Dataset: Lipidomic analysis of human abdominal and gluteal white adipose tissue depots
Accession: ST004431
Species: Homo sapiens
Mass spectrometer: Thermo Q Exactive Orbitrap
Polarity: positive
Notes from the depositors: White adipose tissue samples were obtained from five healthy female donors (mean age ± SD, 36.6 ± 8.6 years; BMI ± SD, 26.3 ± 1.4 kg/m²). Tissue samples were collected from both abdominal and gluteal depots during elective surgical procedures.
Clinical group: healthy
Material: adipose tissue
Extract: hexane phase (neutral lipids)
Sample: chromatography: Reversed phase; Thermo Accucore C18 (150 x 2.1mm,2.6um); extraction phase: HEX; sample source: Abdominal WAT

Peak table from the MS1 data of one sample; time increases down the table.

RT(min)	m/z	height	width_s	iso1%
6.82	853.728	6.0e4	24	-
6.82	341.269	5.8e4	29	-
6.86	552.198	1.1e6	32	46
6.86	509.325	1.1e6	35	32
6.86	327.253	8.4e5	40	19
6.86	502.411	3.6e5	45	34
6.86	273.262	1.4e5	553	-
6.86	561.339	1.1e5	29	-
6.86	270.280	1.0e5	29	-
6.86	966.797	9.7e4	37	-
6.86	257.190	8.1e4	85	-
6.86	411.120	7.7e4	29	-
6.86	698.594	6.4e4	29	-
6.86	905.765	6.1e4	29	-
6.91	475.346	2.0e5	11	-
6.91	971.753	1.5e5	37	70
6.91	371.102	1.2e5	40	-
6.91	508.368	9.3e4	13	-
6.91	907.777	9.1e4	112	-
6.91	426.395	9.0e4	21	-
6.91	270.316	5.6e4	24	-
6.95	464.432	2.9e5	53	32
6.95	612.165	1.1e5	29	49
6.95	426.842	9.0e4	269	-
6.95	916.797	7.9e4	69	-
6.95	259.916	5.4e4	35	-
7.00	445.332	1.7e5	29	-
7.00	467.314	1.4e5	29	-
7.00	881.759	1.4e5	96	55
7.04	776.233	7.6e5	13	71
7.04	340.358	1.8e5	115	-
7.04	964.782	1.1e5	21	65
7.04	267.232	5.5e4	21	-
7.09	687.416	3.7e5	11	-
7.09	710.492	3.6e5	11	-
7.09	424.898	1.5e5	765	-
7.09	969.738	1.3e5	21	51
7.09	531.446	6.3e4	19	-
7.13	568.458	3.8e5	11	-
7.13	420.405	3.4e5	48	31
7.13	516.391	7.4e4	21	-
7.13	499.080	6.3e4	93	-
7.13	280.236	6.0e4	53	-
7.13	601.523	5.4e4	27	-
7.18	403.379	1.0e5	45	-
7.22	492.367	1.1e5	45	-
7.22	469.357	9.3e4	13	-
7.22	919.816	7.7e4	29	-
7.22	427.358	7.6e4	16	-
7.22	668.547	6.8e4	45	-
7.22	532.883	6.2e4	21	-
7.22	905.763	6.1e4	27	-
7.26	449.354	1.3e6	40	-
7.26	510.357	3.8e5	24	36
7.26	447.322	1.3e5	40	-
7.26	910.715	1.2e5	13	-
7.26	536.433	1.1e5	35	-
7.26	328.358	7.5e4	251	-
7.26	448.293	7.0e4	144	-
7.26	514.878	6.2e4	27	-
7.26	255.196	6.0e4	67	-
7.31	559.295	5.5e5	11	-
7.31	290.867	1.3e5	382	-
7.31	712.609	9.6e4	550	-
7.31	476.309	8.5e4	277	-
7.31	768.706	6.9e4	43	-
7.35	537.314	1.2e6	11	39
7.35	915.669	1.2e6	19	65
7.35	582.371	9.6e5	11	40
7.35	554.340	5.4e5	11	-
7.35	366.373	4.6e5	8	-
7.35	859.607	2.2e5	19	-
7.35	306.852	1.8e5	531	-
7.35	469.295	1.5e5	37	36
7.35	289.180	1.5e5	37	-
7.35	931.643	7.8e4	13	-
7.35	660.486	7.4e4	43	-
7.35	730.523	6.8e4	27	-
7.35	586.541	5.7e4	32	-
7.40	359.353	1.6e5	29	-
7.40	376.379	1.4e5	45	-
7.40	472.339	1.4e5	37	-
7.40	780.671	7.5e4	243	-
7.40	381.334	7.4e4	21	-
7.40	496.510	6.7e4	51	-
7.40	572.489	5.9e4	24	-
7.44	414.431	3.0e5	24	34
7.44	836.770	7.9e4	291	-
7.44	645.468	7.3e4	45	-
7.44	725.613	7.0e4	192	-
7.44	341.269	6.5e4	16	-
7.44	488.359	5.8e4	21	-
7.48	448.391	8.9e5	13	32
7.48	916.710	3.2e5	11	-
7.48	265.217	8.1e4	115	-
7.48	291.195	6.2e4	59	-
7.48	274.274	6.1e4	61	-
7.53	431.353	5.6e5	11	-
7.53	427.379	3.2e5	16	-
7.53	444.406	2.3e5	16	-
7.53	472.437	2.0e5	21	-
7.53	404.301	7.1e4	219	-
7.53	446.889	6.1e4	35	-
7.53	402.358	5.8e4	19	-
7.57	425.363	4.1e5	37	28
7.57	556.365	1.6e5	24	47
7.57	696.476	1.3e5	13	-
7.57	561.319	1.1e5	16	-
7.57	492.443	9.2e4	29	-
7.57	582.380	9.2e4	11	-
7.57	627.540	8.3e4	197	-
7.57	296.231	8.1e4	227	-
7.57	611.546	6.8e4	125	-
7.57	270.215	6.6e4	37	-
7.57	481.285	6.5e4	67	-
7.57	587.336	6.3e4	11	-
7.62	915.669	6.6e5	11	63
7.62	307.191	5.1e5	11	-
7.62	649.403	4.1e5	11	-
7.62	520.437	1.5e5	40	-
7.62	463.369	1.4e5	40	-
7.62	572.435	8.0e4	64	-
7.62	580.416	6.4e4	35	-
7.66	506.421	1.3e6	29	33
7.66	929.684	1.6e5	11	-
7.66	307.857	1.1e5	398	-
7.66	966.799	1.1e5	16	-
7.66	279.180	7.3e4	280	-
7.66	315.253	7.2e4	16	-
7.66	747.535	7.2e4	40	-
7.66	766.693	5.9e4	29	-
7.66	460.293	5.0e4	27	-
7.71	257.136	7.1e4	24	-
7.75	462.367	8.2e5	32	-
7.75	463.320	7.7e4	29	-
7.80	499.319	6.8e5	32	32
7.80	483.843	7.9e4	189	-
7.80	500.395	5.9e4	40	-
7.80	411.120	5.7e4	38	-
7.84	470.421	1.5e5	53	-
7.84	638.473	7.7e4	85	-
7.88	540.427	4.5e5	27	32
7.88	433.366	2.7e5	11	-
7.88	456.442	1.8e5	11	-
7.88	411.384	1.8e5	11	-
7.88	352.358	1.0e5	29	-
7.88	520.334	6.4e4	64	-
7.88	545.382	5.8e4	21	-
7.93	490.402	1.5e5	13	-
7.93	660.487	6.1e4	67	-
7.93	409.272	6.0e4	115	-
7.93	514.878	5.3e4	19	-
7.97	558.474	8.2e4	19	-
8.02	850.252	5.6e5	13	72
8.02	694.460	5.4e5	11	-
8.02	328.257	8.9e4	22	-
8.02	686.183	7.7e4	11	-
8.02	374.064	7.0e4	166	-
8.02	479.262	5.1e4	19	-
8.06	355.285	6.7e5	27	21
8.06	530.442	2.9e5	27	35
8.06	546.489	1.6e5	35	47
8.06	911.660	7.0e4	13	-
8.06	385.155	6.1e4	88	-
8.11	419.352	1.3e5	11	-
8.11	765.645	5.8e4	24	-
8.15	626.217	1.4e6	19	61
8.15	467.317	2.8e5	13	-
8.15	371.102	9.7e4	40	-
8.15	445.336	8.7e4	11	-
8.15	513.389	7.2e4	35	-
8.15	390.322	6.1e4	99	-
8.20	475.379	2.1e5	38	34
8.20	513.336	6.5e4	16	-
8.20	838.748	5.5e4	51	-
8.24	315.254	5.3e4	16	-
8.29	497.361	2.7e5	35	40
8.29	447.384	1.6e5	11	-
8.29	268.199	6.2e4	171	-
8.33	576.467	3.9e5	21	36
8.33	569.365	2.3e5	21	32
8.33	317.115	7.5e4	163	-
8.33	322.186	7.2e4	200	-
8.33	261.093	6.6e4	99	-
8.33	905.765	6.0e4	56	-
8.33	267.232	5.3e4	43	-
8.38	450.347	4.2e5	13	-
8.38	428.365	2.6e5	13	-
8.38	427.358	1.8e5	13	-
8.38	592.462	6.9e4	11	-
8.38	429.261	6.2e4	64	-
8.38	295.213	5.4e4	56	-
8.42	933.776	1.1e6	13	65
8.42	569.386	3.5e5	19	35
8.42	564.430	2.7e5	19	39
8.42	879.746	9.1e4	16	-
8.42	585.360	9.0e4	13	-
8.42	311.257	8.0e4	285	-
8.42	499.080	6.0e4	83	-
8.42	284.910	5.3e4	29	-
8.47	300.217	6.2e4	136	-
8.47	270.215	5.2e4	64	-
8.51	572.435	6.3e4	13	-
8.51	443.833	6.2e4	117	-
8.51	766.620	5.4e4	40	-
8.55	395.332	5.8e5	11	29
8.55	948.787	1.3e5	13	-
8.60	494.567	1.8e5	24	39
8.60	747.536	6.6e4	21	-
8.60	513.389	5.9e4	32	-
8.60	651.336	5.5e4	40	-
8.64	1199.775	3.5e5	11	-
8.69	698.499	9.3e4	11	-
8.69	746.565	6.2e4	93	-
8.69	363.172	5.7e4	16	-
8.73	409.311	2.6e5	11	-
8.73	638.473	5.6e4	35	-
8.78	351.100	1.9e5	174	-
8.78	511.378	9.3e4	21	-
8.82	422.343	3.0e5	11	-
8.87	609.326	1.2e5	11	-
8.87	514.878	5.8e4	56	-
8.91	438.348	9.0e5	13	29
8.91	416.365	6.7e5	11	33
8.91	454.321	1.6e5	11	-
8.91	433.368	9.4e4	13	-
8.95	469.366	4.5e5	13	38
8.95	334.876	1.1e5	444	-
8.95	645.468	5.5e4	48	-
8.95	572.435	5.1e4	24	-
9.00	495.835	5.2e4	40	-
9.00	522.854	4.6e4	24	-
9.04	924.271	5.0e5	11	81
9.04	383.331	1.2e5	29	-
9.04	257.136	6.3e4	93	-
9.04	536.391	6.1e4	27	-
9.09	607.392	3.0e5	11	-
9.09	652.450	2.5e5	11	-
9.09	624.419	2.1e5	11	-
9.09	449.361	7.4e4	27	-
9.09	481.285	5.9e4	35	-
9.09	307.190	4.9e4	19	-
9.13	336.129	1.1e5	219	-
9.13	479.263	7.2e4	53	-
9.13	446.889	5.9e4	69	-
9.13	488.359	5.2e4	19	-
9.17	586.439	3.5e5	11	-
9.17	349.061	6.7e4	85	-
9.17	603.535	6.4e4	88	-
9.17	752.605	5.7e4	21	-
9.17	386.879	5.3e4	21	-
9.17	917.800	5.0e4	29	-
9.22	640.588	2.5e5	29	47
9.22	417.347	6.9e4	101	-
9.22	259.916	6.3e4	101	-
9.22	267.232	6.0e4	51	-
9.22	520.334	5.7e4	61	-
9.22	563.822	4.8e4	24	-
9.26	483.843	6.4e4	69	-
9.31	647.423	6.9e5	11	44
9.31	355.285	5.9e5	24	22
9.31	738.523	4.4e5	8	-
9.31	710.492	3.3e5	8	-
9.31	383.316	2.5e5	19	-
9.31	558.474	2.4e5	24	35
9.31	906.846	4.7e4	13	-
9.35	700.235	1.3e6	13	67
9.35	547.400	8.9e5	11	34
9.35	569.382	6.4e5	11	30
9.35	592.458	2.3e5	13	-
9.35	765.645	6.5e4	67	-
9.40	390.322	6.1e4	85	-
9.44	536.167	1.1e6	19	47
9.44	485.361	2.2e5	27	37
9.44	554.479	2.0e5	13	-
9.44	559.434	1.6e5	11	-
9.44	427.847	7.6e4	293	-
9.44	503.411	6.9e4	35	-
9.44	253.180	6.3e4	131	-
9.44	586.505	6.2e4	13	-
9.44	315.254	5.8e4	77	-
9.44	660.487	5.5e4	29	-
9.44	490.870	5.4e4	43	-
9.44	448.293	5.0e4	35	-
9.44	908.789	4.8e4	21	-
9.49	445.368	1.4e6	16	35
9.49	493.390	3.1e5	13	40
9.49	402.359	5.9e4	72	-
9.49	546.832	5.9e4	53	-
9.49	560.873	5.5e4	19	-
9.49	307.191	5.3e4	56	-
9.49	285.298	4.8e4	29	-
9.53	468.337	1.3e6	13	28
9.53	535.401	2.6e5	13	-
9.53	314.147	1.2e5	352	-
9.53	251.001	7.7e4	240	-
9.53	878.747	7.5e4	141	-
9.53	482.457	7.4e4	11	-
9.53	252.050	6.6e4	45	-
9.53	504.321	5.5e4	37	-
9.57	607.392	8.9e5	11	40
9.57	652.450	5.5e5	11	-
9.57	624.419	4.9e5	11	-
9.57	629.374	3.6e5	11	-
9.57	866.778	8.1e4	275	-
9.57	450.359	6.4e4	40	-
9.62	259.916	6.3e4	16	-
9.62	363.311	5.2e4	37	-
9.66	460.335	3.1e5	11	-
9.66	383.331	6.2e4	11	-
9.71	624.521	1.1e5	11	-
9.71	641.839	8.7e4	155	-
9.71	269.175	4.7e4	16	-
9.75	615.488	6.3e4	166	-
9.75	284.911	6.1e4	43	-
9.75	726.023	5.6e4	29	-
9.75	510.390	5.3e4	19	-
9.80	618.349	1.1e5	363	-
9.80	611.545	6.6e4	45	-
9.80	341.269	5.4e4	35	-
9.80	295.213	5.3e4	24	-
9.80	274.274	5.1e4	24	-
9.84	539.408	2.5e5	35	42
9.84	606.510	1.3e5	11	-
9.84	409.272	5.2e4	11	-
9.88	580.495	1.2e5	13	-
9.93	522.598	2.3e5	35	44
9.93	647.424	1.4e5	21	46
9.93	270.280	1.2e5	187	-
9.93	253.180	7.8e4	24	-
9.93	768.706	5.7e4	131	-
9.93	536.390	5.0e4	29	-
9.93	779.659	5.0e4	37	-
10.02	999.291	2.9e5	11	100
10.02	505.864	1.3e5	318	-
10.02	583.880	1.1e5	280	-
10.02	758.571	7.7e4	21	-
10.06	632.528	1.4e5	11	-
10.06	556.861	1.4e5	256	-
10.06	552.433	1.1e5	19	-
10.06	337.235	6.7e4	189	-
10.06	391.108	5.7e4	32	-
10.06	894.806	5.4e4	35	-
10.11	386.879	6.3e4	29	-
10.11	385.235	5.6e4	35	-
10.15	301.141	6.4e5	213	19
10.15	447.384	2.2e5	134	28
10.15	644.493	6.6e4	117	-
10.15	692.836	5.7e4	53	-
10.20	519.440	1.8e5	45	37
10.20	569.400	6.9e4	16	-
10.20	917.801	5.6e4	40	-
10.20	267.232	4.7e4	16	-
10.24	509.505	4.0e5	16	35
10.24	531.487	1.9e5	13	-
10.24	516.391	5.7e4	19	-
10.29	521.319	4.1e5	11	41
10.29	257.136	6.0e4	32	-
10.29	880.757	4.8e4	22	-
10.33	904.832	2.6e5	819	-
10.33	573.851	1.0e5	299	-
10.33	696.578	8.2e4	229	-
10.33	507.139	8.0e4	235	-
10.38	369.352	1.1e6	13	30
10.38	518.458	1.0e6	16	36
10.38	473.399	8.4e5	16	32
10.38	357.147	5.9e5	571	22
10.38	371.163	5.8e5	24	18
10.38	531.442	5.7e5	19	38
10.38	672.543	2.9e5	13	41
10.38	343.132	2.7e5	115	-
10.38	385.179	2.6e5	29	-
10.38	580.494	2.5e5	11	-
10.38	299.111	1.9e5	61	-
10.38	585.450	1.9e5	13	-
10.38	511.356	1.4e5	16	-
10.38	504.442	1.0e5	11	-
10.38	495.382	9.3e4	11	-
10.38	294.241	8.9e4	19	-
10.38	415.106	8.7e4	425	-
10.38	257.190	8.4e4	176	-
10.38	514.484	8.2e4	30	-
10.38	429.123	7.7e4	40	-
10.38	659.288	7.3e4	11	-
10.38	478.845	7.1e4	235	-
10.38	411.120	6.8e4	125	-
10.38	261.093	6.1e4	19	-
10.38	479.263	5.5e4	27	-
10.42	780.636	3.7e5	24	56
10.42	662.501	2.4e5	16	-
10.42	524.505	2.1e5	11	-
10.42	546.488	1.9e5	13	-
10.42	642.532	1.3e5	27	-
10.42	736.610	9.9e4	237	-
10.42	686.557	9.5e4	13	-
10.42	497.457	8.2e4	35	-
10.42	265.217	7.1e4	168	-
10.47	533.455	2.3e5	19	-
10.47	576.498	2.3e5	13	-
10.47	905.837	1.5e5	387	-
